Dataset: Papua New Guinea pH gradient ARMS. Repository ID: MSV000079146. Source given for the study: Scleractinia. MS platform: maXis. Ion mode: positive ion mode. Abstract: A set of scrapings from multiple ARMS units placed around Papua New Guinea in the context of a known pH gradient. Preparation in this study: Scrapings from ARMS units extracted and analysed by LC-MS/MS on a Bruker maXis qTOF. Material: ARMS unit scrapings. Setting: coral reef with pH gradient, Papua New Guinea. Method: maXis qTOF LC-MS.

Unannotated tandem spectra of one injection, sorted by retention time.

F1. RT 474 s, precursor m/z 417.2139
123.1159	10
137.0524	13
150.1251	10
167.0382	16
188.0282	10
198.9960	10
211.0777	11
320.1539	12
343.1885	11
349.2129	100
350.2135	31
400.4010	15
414.3351	11
415.3404	14

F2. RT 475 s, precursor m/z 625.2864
200.9462	45
349.2104	50
451.2086	74
521.2561	69
522.2630	55
538.2518	90
565.2446	100
565.3447	51
566.2585	75
581.2733	51
582.2781	46
607.2449	88
622.3936	56
623.3943	54

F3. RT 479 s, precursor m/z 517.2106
140.0411	16
161.1338	16
173.1327	20
181.0492	100
182.0531	19
201.1726	18
213.1585	17
217.1226	17
238.0867	17
311.1146	22
343.2204	16
437.2615	25
451.3001	15
515.3807	15

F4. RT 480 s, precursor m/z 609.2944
200.9492	54
400.8114	24
506.2304	27
531.2375	80
535.1930	23
539.3011	28
549.2408	30
550.2559	22
559.2316	38
560.2525	35
591.2609	100
592.2646	63
593.2517	31
593.2802	36

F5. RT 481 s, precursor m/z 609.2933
200.9503	39
237.0774	14
460.2267	15
515.2606	16
516.2549	16
531.2378	24
532.2330	32
533.2496	16
549.2637	15
559.2338	29
561.2252	13
577.2513	13
591.2612	100
592.2635	31

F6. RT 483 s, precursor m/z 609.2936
177.1673	23
181.1229	23
200.9512	100
226.9540	21
282.2670	22
323.2632	22
525.3078	23
531.2335	39
532.2361	35
549.2717	25
559.2324	62
591.2593	91
592.2704	49
593.2617	27

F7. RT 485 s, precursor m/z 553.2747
150.1248	52
158.9648	100
166.0956	52
173.0773	54
219.1808	40
226.9505	38
245.0936	40
249.1828	52
262.9234	42
350.8934	57
369.2102	46
406.2687	45
485.3113	43
549.8458	39

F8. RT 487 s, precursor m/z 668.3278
118.9409	68
200.9475	58
298.2364	60
306.1486	69
323.1418	81
339.3033	100
343.0334	77
398.9026	82
439.9415	74
465.3658	69
487.1722	60
537.4056	66
625.8635	66
666.3696	60

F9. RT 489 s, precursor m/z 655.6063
161.9689	12
226.9472	11
232.9256	10
314.2206	10
339.2853	100
340.2898	35
341.2661	15
382.1943	11
398.9011	10
410.2939	12
448.1778	11
540.2972	9
583.2432	11
653.4294	9

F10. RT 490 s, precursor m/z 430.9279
158.9626	35
226.9520	100
229.0388	26
242.1176	25
296.1945	24
317.1051	42
320.1004	28
349.2014	27
349.2721	31
363.2152	27
389.1592	49
428.2862	42
428.3359	30
429.2740	37

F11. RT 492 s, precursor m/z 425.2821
115.0383	61
121.0948	76
147.1138	63
158.9612	60
187.1484	75
190.0941	100
200.9603	60
217.0584	68
220.9373	72
248.1344	71
255.1747	59
331.2076	92
332.2162	64
369.2021	67

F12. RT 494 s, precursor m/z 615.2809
207.1238	8
272.1552	8
370.1211	8
446.1792	10
457.2061	9
524.2233	7
538.2642	8
539.2455	100
539.3406	8
539.3821	10
540.2537	23
546.2167	8
584.2295	8
593.2936	9

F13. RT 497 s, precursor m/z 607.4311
173.0798	41
194.9350	39
200.9512	100
216.9442	34
223.1407	39
265.1092	42
294.9252	34
301.2027	32
401.2855	32
472.3032	32
486.3374	35
515.3502	61
546.2160	35
605.3660	34

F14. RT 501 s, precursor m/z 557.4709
175.9587	18
214.9642	20
217.0791	16
218.9068	15
226.9474	18
238.2161	16
263.2073	17
301.2112	100
302.2135	25
331.9588	15
351.2219	17
353.2485	17
379.1926	18
425.2614	24

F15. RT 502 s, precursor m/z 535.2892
194.0275	12
262.9247	16
294.9359	11
359.8102	12
365.3201	13
443.7360	11
500.2057	14
505.2539	13
506.2287	11
507.2790	25
508.2879	13
515.2429	47
516.2490	43
533.2574	100

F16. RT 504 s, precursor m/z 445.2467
107.9678	16
122.9747	23
158.9633	27
165.0918	20
177.1701	19
205.1351	19
315.0186	17
321.2056	18
377.2401	100
378.2468	41
383.2225	17
402.2833	15
443.2190	16
443.3406	18

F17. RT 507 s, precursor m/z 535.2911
108.0877	58
129.0938	53
189.1242	57
205.1577	73
243.0570	57
361.2873	60
399.2947	56
466.2331	54
466.3105	53
475.4140	71
505.2770	58
507.2701	100
508.2923	53
533.2522	82

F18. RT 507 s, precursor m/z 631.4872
129.9892	8
147.1163	10
158.9639	10
327.2264	100
328.2275	45
329.2485	9
330.2532	8
349.3504	10
359.2135	15
362.9348	9
433.2709	9
515.3115	9
539.2430	8
585.4418	10

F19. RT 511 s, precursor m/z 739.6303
90.9785	10
158.9607	11
174.9537	12
226.9440	31
259.1376	13
311.1224	11
336.9292	10
362.9371	12
378.2445	14
381.2944	100
382.3051	23
383.2206	13
487.3017	10
684.8541	10

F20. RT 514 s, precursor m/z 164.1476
106.0694	15
107.0679	8
121.0838	9
133.0879	21
134.0953	49
134.9934	17
135.1032	100
136.1056	22
146.1073	15
147.1087	22
148.1051	15
149.1155	14
158.0966	5

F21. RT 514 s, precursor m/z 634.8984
119.0818	21
137.1291	15
158.9599	15
226.9490	100
269.1913	15
317.2225	14
327.2276	14
336.9301	15
349.2756	13
362.9229	27
473.3284	16
479.8455	15
542.6306	17
570.4229	15

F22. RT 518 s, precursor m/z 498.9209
158.9607	100
200.9470	9
226.9449	34
243.1009	10
277.0892	11
296.1607	8
313.1668	10
326.9162	11
372.2871	13
381.2298	17
387.1279	12
495.5220	17
497.2956	8
497.3445	9

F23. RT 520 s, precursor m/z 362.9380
123.1153	15
149.0201	15
150.0240	18
158.9601	100
159.0811	18
160.9626	18
167.0322	17
171.1755	22
177.1743	14
204.1629	15
226.9461	38
315.2112	16
361.2394	20
361.2968	16

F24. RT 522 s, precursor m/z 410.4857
117.0681	84
123.0380	86
158.1862	64
171.0064	70
186.2196	100
187.0652	59
251.1110	58
251.1836	63
265.1631	53
267.1863	55
270.3133	71
271.2056	88
296.1247	59
408.3633	91

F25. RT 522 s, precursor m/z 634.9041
130.9904	14
158.9593	14
200.9510	14
226.9511	100
250.2432	16
264.2629	15
294.9290	13
295.9364	16
353.2385	12
415.1964	12
430.9251	12
479.1988	15
499.1821	15
555.1149	12

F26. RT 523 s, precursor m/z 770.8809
138.0203	20
184.0764	37
226.9470	100
247.9985	24
295.9432	21
351.2410	21
362.9280	57
364.9300	21
401.2624	54
430.9049	40
431.9152	20
450.2510	20
548.9379	23
603.4012	20

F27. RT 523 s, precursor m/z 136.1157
91.0528	9
106.0650	18
107.0727	11
114.0902	6
116.0478	8
118.0654	7
119.0796	6
120.0796	54
121.0875	100
122.0891	9
132.0795	7
134.0962	20

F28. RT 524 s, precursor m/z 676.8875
153.0501	17
193.0883	14
200.9496	100
226.9521	26
241.0099	16
270.0277	18
322.1399	15
336.9211	33
345.1516	14
353.1735	17
377.1948	15
418.3098	16
539.5377	15
565.8117	16

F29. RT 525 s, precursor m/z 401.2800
116.0547	69
122.0189	75
129.9841	100
153.1221	72
157.0977	88
167.0925	69
173.0988	66
177.1225	75
179.9813	97
181.0455	78
194.9379	56
384.2676	63
395.1898	72
399.3192	84

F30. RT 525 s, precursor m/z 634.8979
158.9645	15
159.9643	9
226.9521	100
227.9596	9
236.1446	10
242.9395	10
330.9267	8
362.9146	11
372.8947	11
455.1871	8
463.2220	9
499.3409	9
601.3975	8
632.4784	9

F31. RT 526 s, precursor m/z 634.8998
158.9630	35
226.9492	100
227.1515	14
227.1725	10
276.2449	10
277.2713	10
294.9290	13
362.9211	10
378.9062	18
391.2864	10
430.2565	13
483.3231	12
549.3422	10
582.3356	10

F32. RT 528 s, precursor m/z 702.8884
203.0392	16
226.9487	100
227.9538	23
277.1382	14
294.9325	44
295.2360	15
295.9408	17
357.1753	18
362.9242	58
363.9169	14
388.2522	16
425.1724	18
499.2728	14
528.3631	16

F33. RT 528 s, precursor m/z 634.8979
165.1221	16
220.1361	14
226.9497	100
227.9588	11
236.1592	13
240.1981	14
294.9358	13
307.1447	16
333.1270	11
362.9280	11
430.9287	13
588.5125	11
598.8849	11
599.3915	11

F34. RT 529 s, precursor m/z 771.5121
184.0706	12
226.9499	28
294.9383	5
299.3017	5
362.9247	18
363.9160	5
395.2093	5
397.2360	100
398.2401	17
399.2358	15
427.2738	5
430.9052	6
456.2090	5
705.3969	5

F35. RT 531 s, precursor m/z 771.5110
158.9637	18
200.9523	23
226.9483	100
242.9259	13
281.1610	15
362.9174	27
397.2406	83
398.2382	29
400.2723	14
401.2629	14
430.9125	29
440.3238	14
477.1975	13
769.2525	15

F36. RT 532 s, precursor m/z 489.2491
113.0207	13
168.0724	9
179.1032	11
195.0953	15
201.0471	9
209.1107	52
210.1175	14
224.1365	100
227.1174	11
255.0987	30
264.9744	19
289.0830	25
377.1052	15
379.0968	14

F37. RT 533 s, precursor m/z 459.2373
112.0125	21
113.0207	27
153.0524	11
179.1029	14
195.0941	18
209.1122	100
210.1142	12
224.1364	40
225.0888	37
225.1357	12
227.1212	11
234.9693	11
259.0789	10
347.0922	47

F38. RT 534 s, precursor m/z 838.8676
113.0194	7
226.9460	17
362.9261	20
386.2356	7
430.9138	23
439.2942	9
458.3338	9
459.2194	100
460.2227	28
461.2144	22
465.3094	8
469.3450	8
566.8846	14
783.5059	7

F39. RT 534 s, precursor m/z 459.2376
112.0117	22
113.0198	23
168.0741	9
195.0977	20
209.1141	100
210.1156	18
224.1361	55
225.0893	38
225.1394	10
227.1242	11
234.9725	24
259.0777	10
347.0946	46
348.0992	8

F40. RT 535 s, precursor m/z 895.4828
209.1139	9
226.9528	26
355.1028	10
362.9237	9
367.3250	10
406.9511	9
459.2217	100
460.2304	10
461.2225	14
489.8921	12
670.8570	9
715.2974	10
770.8626	9
893.6509	9

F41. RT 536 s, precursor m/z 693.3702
150.1273	8
200.9551	23
226.9563	8
264.9345	10
309.9980	8
336.9321	11
349.2631	18
350.2756	9
419.1114	100
420.1151	25
421.1199	26
422.1344	9
423.1418	16
691.4826	9

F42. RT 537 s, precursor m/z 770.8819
158.9614	16
173.0826	19
184.0697	16
226.9502	100
294.9388	32
348.8858	14
362.9260	49
419.2518	18
427.2934	16
430.9143	40
440.9062	15
443.2244	15
702.8276	15
768.5269	19

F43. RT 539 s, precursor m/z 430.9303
90.9788	16
123.9656	17
150.1227	17
158.9632	100
226.1451	19
226.9482	27
227.9534	15
231.0316	33
275.0623	14
317.1066	16
361.2617	14
391.2830	13
428.2940	14
429.2586	13

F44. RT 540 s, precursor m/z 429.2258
156.9283	6
158.9624	28
165.0921	6
186.9605	6
204.1817	6
204.9570	24
205.9629	7
206.9598	10
226.9539	9
253.0563	6
317.0853	100
318.0898	9
319.0798	15
427.2983	8

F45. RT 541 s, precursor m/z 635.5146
99.0471	12
158.9630	36
224.1415	14
226.9483	72
228.9602	17
254.1847	13
286.3154	13
295.2099	13
329.2412	100
330.2413	21
429.2008	21
465.2139	15
633.1558	17
633.4298	21

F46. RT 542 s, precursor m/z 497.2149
158.9638	51
177.0801	7
204.9597	8
226.9518	21
245.1961	8
290.2210	8
317.0832	100
318.0887	12
320.0795	13
358.1246	8
429.2062	62
430.2146	18
437.2365	7
495.5543	8

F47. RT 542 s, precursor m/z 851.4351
158.9640	6
226.9551	10
240.9797	6
294.9290	8
336.9419	6
352.9160	7
429.2068	10
441.3044	7
445.1837	100
446.1879	42
447.1824	20
448.1841	11
448.2457	7
449.2365	5

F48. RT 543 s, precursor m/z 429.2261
90.9753	7
137.0545	7
138.0699	7
143.0863	7
158.9591	47
204.9583	44
205.9587	9
206.9540	7
226.9458	11
229.0197	8
264.1894	8
317.0831	100
318.0893	27
319.0785	9

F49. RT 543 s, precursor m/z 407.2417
108.9784	16
123.0870	9
135.0043	9
136.9724	100
137.0242	9
137.9807	12
147.1113	9
165.9619	9
166.9685	7
182.9378	9
182.9755	7
183.1209	11
200.9517	10
343.2575	8

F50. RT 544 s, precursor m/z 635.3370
158.9586	8
226.9497	100
227.9490	9
277.2574	7
294.9353	8
355.2558	7
362.9266	10
367.1855	8
422.3373	7
430.9163	7
506.0774	8
600.4980	8
633.1757	7
633.4091	15

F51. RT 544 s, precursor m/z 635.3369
120.9834	12
158.9632	22
201.9465	16
226.9506	100
294.9393	30
300.2057	13
355.2537	14
362.9300	24
366.9043	12
395.9062	13
552.3177	13
596.4975	14
632.6134	13
633.4767	14

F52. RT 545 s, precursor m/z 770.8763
184.0743	30
226.9529	100
258.1916	16
294.9359	20
295.9485	15
362.9278	69
378.9141	17
383.1252	16
430.9131	48
496.8667	17
568.0976	17
752.9929	16
768.4695	25
768.5261	17

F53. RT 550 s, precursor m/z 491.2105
113.0177	52
151.0332	12
195.0969	19
209.1132	100
224.1389	17
225.1380	22
227.1261	15
236.9092	12
242.2786	12
289.0898	32
290.2104	12
355.2615	36
379.0614	16
380.0661	12

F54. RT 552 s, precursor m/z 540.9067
132.9889	14
200.9502	100
201.9512	14
226.9516	28
263.2709	15
281.0808	16
310.9189	12
326.9149	15
337.2289	14
443.2183	14
474.2924	24
492.5395	13
519.3700	15
538.6087	15

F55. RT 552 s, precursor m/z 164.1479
106.0630	10
106.9030	19
107.0738	22
120.0789	15
134.0943	96
135.1006	100
135.1596	10
136.1076	13
146.0963	15
148.0659	11
148.1084	18
149.1197	30
150.1266	14

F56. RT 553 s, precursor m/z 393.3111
120.9085	49
123.1134	49
131.0864	49
145.1025	51
149.0239	82
150.0220	46
159.0789	44
161.0959	51
169.0967	62
185.8943	48
214.9754	43
281.1646	100
313.2821	55
314.2868	44

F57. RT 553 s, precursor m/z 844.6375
227.1067	6
228.1046	7
393.2962	98
394.2994	24
395.2979	7
413.2740	6
430.9132	4
474.2982	100
475.1954	13
475.3011	31
476.2961	13
477.1914	4
477.3081	13
557.2424	4

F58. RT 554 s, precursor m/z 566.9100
135.1158	7
143.0838	7
145.1027	9
157.0971	8
158.9601	23
171.1099	7
175.1469	11
183.1163	10
198.1329	7
226.9497	100
239.1757	15
250.0683	7
288.1826	7
550.5818	7

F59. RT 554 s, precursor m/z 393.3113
121.0262	11
133.0670	14
149.0218	100
150.0258	12
151.0963	8
157.0944	9
168.0365	12
169.0473	10
171.1160	10
207.1830	8
257.0787	13
281.1693	32
281.8556	11
355.2513	11

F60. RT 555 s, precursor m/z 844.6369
227.0981	15
273.1794	16
393.2960	100
394.2967	24
413.2650	12
452.5096	12
461.1900	21
462.1944	13
474.1853	16
474.3019	63
475.2019	31
475.3020	46
477.2941	13
667.6083	13

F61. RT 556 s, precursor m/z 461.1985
90.9788	7
109.0643	7
122.9745	6
225.0932	11
236.9283	29
237.9273	9
259.0786	8
281.1650	10
349.0562	100
350.0594	9
351.0532	17
393.2950	14
394.2974	7
395.3083	7

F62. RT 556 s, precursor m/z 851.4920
226.9459	6
310.9303	4
413.2650	4
443.9237	5
451.2007	4
461.1824	100
462.1838	16
463.1825	14
464.1806	5
464.9315	4
465.1718	3
477.1608	3
478.1546	5
550.9002	3

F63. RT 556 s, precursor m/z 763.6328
184.0674	14
218.9272	13
226.9433	14
234.8978	13
322.2367	13
336.9266	13
344.8783	12
362.9321	13
393.2956	100
393.3814	20
394.2976	57
421.9053	14
430.9289	12
463.1823	12

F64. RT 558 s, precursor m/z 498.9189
90.9816	12
150.0901	14
158.9636	100
159.9607	10
160.9669	11
191.1047	12
226.9498	50
269.1255	15
282.3202	12
298.9160	12
346.1908	11
429.2232	12
439.3512	12
496.2878	10

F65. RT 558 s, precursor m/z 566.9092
121.1011	17
123.0802	10
145.1005	10
158.9624	30
170.1047	12
209.1372	10
226.9487	100
227.9460	15
242.1602	9
279.2055	9
285.2285	11
301.1948	9
311.3087	10
360.3258	10

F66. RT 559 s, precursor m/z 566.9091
119.0849	13
158.9632	86
181.1005	13
185.1293	15
211.1431	13
212.1710	15
226.9498	100
227.9540	16
231.1744	19
234.1379	14
239.1865	16
247.1435	15
362.9271	20
565.3098	15

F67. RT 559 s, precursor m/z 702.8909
158.9566	12
200.9481	9
226.9499	100
294.9319	26
295.9465	10
362.9223	26
393.3061	9
397.1995	10
431.9191	18
438.4998	22
453.8305	9
621.1932	9
634.5579	9
639.4150	10

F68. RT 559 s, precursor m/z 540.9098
129.9832	13
130.9995	19
134.9905	14
147.1107	16
200.9476	100
201.9496	20
212.1478	18
242.9429	16
243.0122	13
259.0572	15
336.9377	13
474.3098	13
538.5873	23
539.3648	14

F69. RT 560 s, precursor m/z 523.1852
113.0209	15
121.0751	4
167.0669	9
179.1040	14
209.1125	41
210.1166	6
211.1116	6
224.1359	100
225.0885	4
225.1373	18
242.1456	6
257.1291	6
288.0847	10
521.3271	6

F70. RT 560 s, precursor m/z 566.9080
121.1013	17
133.0993	9
145.1042	20
158.9614	30
167.0997	10
191.1547	10
197.1242	10
205.1574	10
210.1417	11
221.1294	9
226.9509	100
241.1862	9
283.2010	10
365.2072	9

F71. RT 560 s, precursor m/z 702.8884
158.9648	25
197.0801	13
224.9398	10
226.9499	100
226.9921	12
294.9354	17
334.1813	13
336.9156	12
361.3134	13
362.9222	32
430.9086	26
582.8978	11
665.4489	12
669.4079	11

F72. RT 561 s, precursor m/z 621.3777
158.9586	53
181.1147	50
200.9484	89
226.9503	80
251.1750	54
265.9586	71
295.1633	54
306.2873	60
324.1938	55
336.9253	100
353.1882	53
504.8560	57
540.4307	57
619.3203	54

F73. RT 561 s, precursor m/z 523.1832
113.0190	14
167.0658	5
168.0724	7
179.1023	6
209.1118	36
210.1175	7
224.1365	100
225.1392	7
242.1458	4
256.1270	4
288.0778	7

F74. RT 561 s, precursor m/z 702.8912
158.9625	16
226.9509	100
227.0161	9
227.9559	9
236.1501	10
242.9202	11
307.2425	9
362.9258	30
430.9121	12
438.4809	9
566.8116	14
569.3114	9
699.4959	11
701.1339	10

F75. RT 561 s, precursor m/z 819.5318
141.0653	54
158.9671	52
174.9461	52
200.9462	57
226.9487	71
353.9181	57
388.8565	64
393.2881	82
439.2272	61
517.2765	52
651.4667	52
815.6533	85
816.6692	100
817.6741	70

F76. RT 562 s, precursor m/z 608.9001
132.9594	12
158.9603	20
200.9505	100
202.9599	13
211.9488	11
226.9482	21
268.9356	12
282.1036	12
322.9194	14
336.9322	21
369.2365	18
448.3080	12
489.7093	15
525.3027	12

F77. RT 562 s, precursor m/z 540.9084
173.0797	16
200.9498	100
201.9546	15
226.9528	14
240.1074	14
240.1127	19
242.1237	17
268.9335	15
311.9138	15
324.9791	18
336.9263	58
337.9430	25
340.0316	18
538.6154	17

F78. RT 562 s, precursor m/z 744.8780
159.9715	17
200.9477	22
225.0921	17
243.1250	16
336.9250	100
337.9320	17
362.9307	32
394.8922	19
404.9061	37
416.3344	16
430.9115	17
635.9251	17
637.0649	17
703.4281	18

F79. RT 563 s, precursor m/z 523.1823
113.0181	12
167.0699	12
168.0752	13
194.1264	11
200.9456	11
209.1105	27
224.1372	100
225.1433	11
226.1438	11
242.1431	12
261.1472	11
367.2152	11
375.2447	11
377.2637	12

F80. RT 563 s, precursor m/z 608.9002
158.9641	24
200.9495	100
211.9526	15
226.9504	13
261.1568	13
268.9357	14
336.9294	22
362.9167	12
378.9226	12
446.8837	15
472.9160	12
521.4359	12
563.4037	16
605.9077	14

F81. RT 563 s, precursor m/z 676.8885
200.9475	12
216.9171	14
226.9501	19
227.9521	16
336.9249	100
401.9409	13
404.9064	43
420.2653	16
430.9236	13
472.8981	55
474.9047	17
543.3713	14
596.4752	13
674.5374	15

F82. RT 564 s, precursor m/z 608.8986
200.9475	100
226.9508	22
227.9515	12
268.9485	14
311.9227	17
336.9240	19
351.0392	11
362.9212	13
475.2896	13
500.2003	12
544.8649	15
576.8791	14
588.5483	11
605.5389	11

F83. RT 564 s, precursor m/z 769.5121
148.9411	18
159.1160	13
184.0708	26
185.1320	14
226.9465	100
228.9502	23
336.9176	12
362.9221	31
363.9326	25
370.8962	14
429.2510	14
430.9112	67
540.8677	19
568.5870	12

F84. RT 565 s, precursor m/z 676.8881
125.0950	14
200.9475	63
201.9592	16
205.0795	15
226.9464	16
265.9661	19
336.9220	100
375.9728	15
379.1865	15
416.1049	15
566.8798	13
655.4672	15
673.4684	15
674.7086	14

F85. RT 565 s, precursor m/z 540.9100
114.9843	13
161.1256	10
177.0868	11
200.8577	10
200.9473	100
202.9645	10
226.9442	10
268.9289	12
296.1655	9
362.9288	13
389.2785	11
429.1851	10
538.5920	9
539.3322	14

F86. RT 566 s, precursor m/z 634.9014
226.9500	100
228.9627	13
250.2416	15
294.9403	12
309.1527	12
362.9236	71
363.9333	12
364.9418	19
430.9107	41
456.8464	12
496.3363	13
498.8872	12
619.6177	12
632.4121	17

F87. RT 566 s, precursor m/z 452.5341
174.1412	88
193.0851	81
200.9458	95
208.9858	91
214.2520	81
228.2684	98
301.2119	84
309.2857	75
405.3168	88
414.2727	77
418.3538	82
434.3344	70
435.3346	72
450.4935	100

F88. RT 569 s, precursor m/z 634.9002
107.9677	10
150.1345	12
158.9635	39
211.1326	9
226.9504	100
227.9506	15
252.1256	10
294.9339	15
362.8475	10
362.9266	17
498.9221	10
631.3973	12
632.4191	11
632.5776	9

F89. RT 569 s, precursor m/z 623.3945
173.0955	51
182.0830	43
200.9524	100
207.1321	56
216.9214	42
226.9534	56
257.1433	58
281.9266	43
285.9347	49
294.1499	48
327.0024	42
340.3512	43
349.1895	89
545.3513	50

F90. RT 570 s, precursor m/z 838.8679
158.9609	15
200.9486	12
226.9481	80
268.9396	12
294.9406	15
362.9243	100
430.9147	77
431.9152	18
498.8988	38
509.3188	12
566.8736	21
702.9254	13
769.4874	24
770.4852	18

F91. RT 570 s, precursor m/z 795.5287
109.0247	62
184.0726	71
200.9488	59
226.9480	100
273.1828	53
301.9000	55
341.0887	62
366.9066	65
491.2609	57
519.2707	56
624.8958	64
637.3701	53
683.2361	54
793.5161	71
